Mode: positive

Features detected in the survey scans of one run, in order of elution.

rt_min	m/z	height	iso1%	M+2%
0.14	125.968	1.9e1	-	-
0.14	144.960	1.7e1	-	-
0.17	117.933	8.2e0	-	-
0.19	126.969	1.7e1	-	-
0.19	381.852	5.7e0	-	-
0.20	112.955	9.1e0	-	-
0.20	547.668	4.1e0	-	-
0.22	146.961	2.0e1	-	-
0.22	158.002	9.1e0	-	-
0.22	252.866	5.1e0	-	-
0.24	403.813	6.1e0	-	-
0.26	112.960	1.3e1	-	-
0.26	110.976	1.3e1	-	-
0.26	470.771	3.0e0	-	-
0.26	496.731	3.0e0	-	-
0.27	236.936	1.0e1	-	-
0.27	250.859	8.3e0	-	-
0.27	178.995	8.1e0	-	-
0.27	179.065	6.1e0	-	-
0.27	113.936	5.3e0	-	-
0.27	341.816	5.1e0	-	-
0.31	386.850	8.1e0	-	-
0.31	434.741	6.1e0	-	-
0.34	144.965	1.7e1	-	-
0.34	101.508	6.4e0	-	-
0.34	401.754	6.1e0	-	-
0.34	101.010	5.1e0	-	-
0.36	113.967	1.4e1	-	-
0.36	102.966	1.0e1	-	-
0.37	149.952	1.7e1	-	-
0.37	291.893	1.0e1	-	-
0.39	185.985	1.5e1	-	-
0.39	146.956	1.5e1	-	-
0.39	579.630	4.1e0	-	-
0.43	159.964	7.1e0	-	-
0.43	128.030	6.1e0	-	-
0.44	380.842	1.0e1	-	-
0.46	283.046	6.1e0	-	-
0.48	113.962	1.3e1	-	-
0.48	299.085	1.0e1	-	-
